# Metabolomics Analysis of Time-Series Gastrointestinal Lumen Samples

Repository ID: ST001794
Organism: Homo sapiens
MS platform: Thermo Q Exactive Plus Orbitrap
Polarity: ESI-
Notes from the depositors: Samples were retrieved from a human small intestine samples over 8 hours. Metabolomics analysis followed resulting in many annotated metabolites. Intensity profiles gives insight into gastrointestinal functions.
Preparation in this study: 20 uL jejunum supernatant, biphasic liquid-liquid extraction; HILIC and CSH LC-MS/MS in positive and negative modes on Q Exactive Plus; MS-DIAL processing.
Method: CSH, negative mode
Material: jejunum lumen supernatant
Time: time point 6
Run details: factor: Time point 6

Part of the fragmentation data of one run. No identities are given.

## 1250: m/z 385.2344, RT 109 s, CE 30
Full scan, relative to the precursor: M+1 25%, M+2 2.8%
m/z (Th) | 259.242 | 303.232 | 303.263 | 385.235
I | 0.10 | 1.00 | 0.02 | 0.17

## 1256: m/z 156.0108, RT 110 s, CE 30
m/z (Th) | 78.972 | 79.979 | 92.049 | 96.054 | 123.103 | 148.155 | 156.011
I | 0.02 | 0.02 | 0.46 | 0.01 | 0.01 | 0.01 | 1.00

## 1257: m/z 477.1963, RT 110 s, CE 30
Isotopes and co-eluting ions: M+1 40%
m/z (Th) | 127.827 | 154.946 | 172.956 | 294.675 | 303.233 | 394.846
I | 0.07 | 0.87 | 1.00 | 0.06 | 0.46 | 0.10

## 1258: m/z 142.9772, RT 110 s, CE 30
m/z (Th) | 142.978 | 143.023 | 143.035 | 143.107
I | 0.42 | 1.00 | 0.32 | 0.40

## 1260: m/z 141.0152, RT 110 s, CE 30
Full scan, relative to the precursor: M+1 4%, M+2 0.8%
m/z (Th) | 73.973 | 78.510
I | 0.84 | 1.00

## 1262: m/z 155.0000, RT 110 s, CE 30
m/z (Th) | 72.991 | 95.941 | 102.075 | 120.055 | 139.067 | 142.160
I | 1.00 | 0.38 | 0.45 | 0.41 | 0.47 | 0.45

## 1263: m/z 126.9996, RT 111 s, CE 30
m/z (Th) | 82.674 | 85.598 | 95.165
I | 0.99 | 0.91 | 1.00

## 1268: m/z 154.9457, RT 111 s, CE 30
m/z (Th) | 72.991 | 154.946
I | 0.03 | 1.00

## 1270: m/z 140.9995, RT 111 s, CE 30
m/z (Th) | 102.186
I | 1.00

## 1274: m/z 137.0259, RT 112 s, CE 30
m/z (Th) | 76.969 | 92.293 | 94.979
I | 0.10 | 0.08 | 1.00

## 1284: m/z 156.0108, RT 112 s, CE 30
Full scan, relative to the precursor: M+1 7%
m/z (Th) | 78.972 | 79.979 | 92.049 | 93.033 | 156.011
I | 0.01 | 0.04 | 0.44 | 0.01 | 1.00

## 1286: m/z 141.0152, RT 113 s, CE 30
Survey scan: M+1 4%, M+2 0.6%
m/z (Th) | 83.567 | 125.028
I | 1.00 | 0.95

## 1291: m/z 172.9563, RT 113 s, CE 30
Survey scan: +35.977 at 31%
m/z (Th) | 76.968 | 154.946 | 172.956
I | 0.02 | 1.00 | 0.20

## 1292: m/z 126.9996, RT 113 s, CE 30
m/z (Th) | 106.424
I | 1.00

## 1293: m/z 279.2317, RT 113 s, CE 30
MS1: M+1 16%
m/z (Th) | 196.936 | 279.232
I | 0.01 | 1.00

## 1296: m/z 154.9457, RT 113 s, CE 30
m/z (Th) | 116.925 | 154.946
I | 0.01 | 1.00

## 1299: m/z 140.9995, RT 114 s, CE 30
m/z (Th) | 78.073 | 99.421 | 109.431
I | 0.92 | 1.00 | 0.90

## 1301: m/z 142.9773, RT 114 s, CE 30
m/z (Th) | 108.925 | 142.977
I | 0.55 | 1.00

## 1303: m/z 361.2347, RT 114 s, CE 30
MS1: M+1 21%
m/z (Th) | 279.232 | 361.235
I | 1.00 | 0.15

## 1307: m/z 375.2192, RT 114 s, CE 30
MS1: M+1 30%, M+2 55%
m/z (Th) | 274.879 | 279.232 | 292.890 | 314.871
I | 0.06 | 1.00 | 0.04 | 0.07

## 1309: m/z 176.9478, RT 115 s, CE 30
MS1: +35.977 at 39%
m/z (Th) | 94.979 | 156.941 | 158.937 | 176.947
I | 0.08 | 1.00 | 0.10 | 0.18

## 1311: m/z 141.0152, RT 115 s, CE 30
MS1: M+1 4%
m/z (Th) | 79.869 | 93.122 | 93.936 | 96.996 | 100.115 | 103.122 | 104.975 | 106.967 | 129.103 | 131.099 | 132.042 | 134.140 | 136.075 | 141.018
I | 0.85 | 0.73 | 0.87 | 0.78 | 0.89 | 0.70 | 0.94 | 0.82 | 1.00 | 0.88 | 0.73 | 0.74 | 0.86 | 0.94

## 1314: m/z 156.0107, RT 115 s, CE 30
m/z (Th) | 78.972 | 79.979 | 92.049 | 156.011
I | 0.01 | 0.01 | 0.40 | 1.00

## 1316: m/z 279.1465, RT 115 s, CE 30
m/z (Th) | 279.157 | 279.232 | 279.288
I | 0.01 | 1.00 | 0.01

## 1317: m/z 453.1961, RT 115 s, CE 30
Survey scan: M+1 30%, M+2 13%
m/z (Th) | 154.946 | 172.956 | 279.231
I | 0.72 | 1.00 | 0.23

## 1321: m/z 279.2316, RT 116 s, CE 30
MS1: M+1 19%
m/z (Th) | 279.157 | 279.232 | 279.288 | 279.326
I | 0.01 | 1.00 | 0.01 | 0.01

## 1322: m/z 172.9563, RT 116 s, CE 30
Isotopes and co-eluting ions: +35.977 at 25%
m/z (Th) | 154.946 | 172.956
I | 1.00 | 0.19

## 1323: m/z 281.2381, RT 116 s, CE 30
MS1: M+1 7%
m/z (Th) | 70.307 | 281.238
I | 0.01 | 1.00

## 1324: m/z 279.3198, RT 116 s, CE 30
m/z (Th) | 279.160 | 279.176 | 279.232 | 279.306 | 279.321
I | 0.01 | 0.01 | 1.00 | 0.01 | 0.01

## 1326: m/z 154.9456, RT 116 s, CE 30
m/z (Th) | 154.946
I | 1.00

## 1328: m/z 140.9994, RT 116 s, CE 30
m/z (Th) | 109.480
I | 1.00

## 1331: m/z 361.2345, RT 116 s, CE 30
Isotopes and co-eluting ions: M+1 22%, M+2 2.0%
m/z (Th) | 279.232 | 361.235
I | 1.00 | 0.13

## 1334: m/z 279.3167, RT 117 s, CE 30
m/z (Th) | 279.158 | 279.232 | 279.326
I | 0.01 | 1.00 | 0.01

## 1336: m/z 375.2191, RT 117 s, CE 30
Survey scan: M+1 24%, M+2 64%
m/z (Th) | 274.881 | 279.232
I | 0.03 | 1.00

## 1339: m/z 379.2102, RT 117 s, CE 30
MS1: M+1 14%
m/z (Th) | 98.970 | 103.892 | 157.889 | 203.163 | 279.232 | 281.238 | 306.294 | 314.872 | 324.235 | 336.965 | 349.678
I | 0.61 | 0.03 | 0.03 | 0.05 | 1.00 | 0.04 | 0.03 | 0.03 | 0.03 | 0.04 | 0.04

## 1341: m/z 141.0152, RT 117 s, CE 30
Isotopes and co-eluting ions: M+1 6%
m/z (Th) | 85.915 | 95.902 | 96.109 | 98.904 | 99.070 | 100.132 | 101.995 | 107.987 | 108.903 | 108.992 | 110.962 | 112.898 | 127.901 | 138.938
I | 0.87 | 0.83 | 0.79 | 0.87 | 0.76 | 1.00 | 0.78 | 0.72 | 0.80 | 1.00 | 0.78 | 0.73 | 0.88 | 0.84

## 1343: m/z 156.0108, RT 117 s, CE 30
m/z (Th) | 78.972 | 79.979 | 92.049 | 156.011
I | 0.02 | 0.03 | 0.47 | 1.00

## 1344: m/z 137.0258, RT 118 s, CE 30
m/z (Th) | 76.968 | 94.979 | 98.467 | 125.234 | 125.267
I | 0.35 | 1.00 | 0.08 | 0.09 | 0.08

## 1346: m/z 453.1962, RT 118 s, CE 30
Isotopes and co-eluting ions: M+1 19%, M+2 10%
m/z (Th) | 145.812 | 154.946 | 172.956 | 180.160 | 207.243 | 279.231
I | 0.04 | 0.83 | 1.00 | 0.05 | 0.04 | 0.28

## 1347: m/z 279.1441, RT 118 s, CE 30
m/z (Th) | 279.138 | 279.232 | 279.304
I | 0.01 | 1.00 | 0.01

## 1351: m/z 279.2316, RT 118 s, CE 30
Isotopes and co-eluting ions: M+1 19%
m/z (Th) | 279.157 | 279.232
I | 0.01 | 1.00

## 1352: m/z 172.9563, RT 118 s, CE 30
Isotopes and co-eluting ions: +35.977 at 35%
m/z (Th) | 76.968 | 154.946 | 172.956
I | 0.02 | 1.00 | 0.21

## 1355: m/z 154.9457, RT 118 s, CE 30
m/z (Th) | 72.991 | 154.946
I | 0.01 | 1.00

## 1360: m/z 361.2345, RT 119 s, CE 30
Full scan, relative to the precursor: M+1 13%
m/z (Th) | 238.883 | 279.232 | 279.266 | 361.236
I | 0.02 | 1.00 | 0.04 | 0.16

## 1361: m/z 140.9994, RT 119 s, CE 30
m/z (Th) | 71.300
I | 1.00

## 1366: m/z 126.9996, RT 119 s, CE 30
m/z (Th) | 71.044 | 71.981 | 74.015 | 85.085 | 85.965 | 112.054 | 123.166
I | 0.90 | 0.99 | 0.97 | 0.91 | 1.00 | 1.00 | 0.96

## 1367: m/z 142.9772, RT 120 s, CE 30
m/z (Th) | 85.996 | 97.865 | 142.978
I | 0.46 | 0.45 | 1.00

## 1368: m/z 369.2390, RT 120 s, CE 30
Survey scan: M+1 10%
m/z (Th) | 137.017 | 158.992 | 203.168 | 204.969 | 295.910
I | 0.76 | 0.78 | 1.00 | 0.88 | 0.79

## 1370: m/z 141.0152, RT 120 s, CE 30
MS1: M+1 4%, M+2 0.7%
m/z (Th) | 72.494 | 103.025 | 108.124
I | 1.00 | 0.83 | 0.88

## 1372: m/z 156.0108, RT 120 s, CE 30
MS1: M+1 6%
m/z (Th) | 78.972 | 79.980 | 92.049 | 156.011
I | 0.02 | 0.02 | 0.50 | 1.00

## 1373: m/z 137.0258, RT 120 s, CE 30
m/z (Th) | 76.969 | 94.979 | 104.591
I | 0.11 | 1.00 | 0.10

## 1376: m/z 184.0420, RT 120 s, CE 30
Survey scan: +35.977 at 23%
m/z (Th) | 76.968 | 79.960 | 86.067 | 94.979 | 166.032 | 178.887 | 184.042
I | 0.03 | 0.02 | 0.02 | 0.02 | 0.10 | 0.02 | 1.00

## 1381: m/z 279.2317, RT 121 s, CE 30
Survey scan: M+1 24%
m/z (Th) | 196.935 | 279.232
I | 0.01 | 1.00

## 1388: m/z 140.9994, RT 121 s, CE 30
m/z (Th) | 72.013 | 86.741 | 132.115
I | 0.98 | 1.00 | 0.95

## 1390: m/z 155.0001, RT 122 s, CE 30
m/z (Th) | 72.991 | 145.036
I | 1.00 | 0.24

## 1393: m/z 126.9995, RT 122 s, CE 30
m/z (Th) | 92.496 | 104.298 | 117.249
I | 1.00 | 0.82 | 0.91

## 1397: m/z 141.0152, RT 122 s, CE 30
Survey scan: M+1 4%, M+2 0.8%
m/z (Th) | 80.372 | 121.156 | 141.019
I | 0.95 | 0.98 | 1.00

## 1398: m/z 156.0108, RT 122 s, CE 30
m/z (Th) | 78.972 | 79.979 | 92.049 | 103.927 | 156.011
I | 0.02 | 0.02 | 0.46 | 0.01 | 1.00

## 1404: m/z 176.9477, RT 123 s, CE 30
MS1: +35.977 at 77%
m/z (Th) | 94.979 | 156.941 | 158.937 | 176.948
I | 0.14 | 1.00 | 0.08 | 0.17

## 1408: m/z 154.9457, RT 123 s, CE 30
m/z (Th) | 72.992 | 154.946
I | 0.01 | 1.00
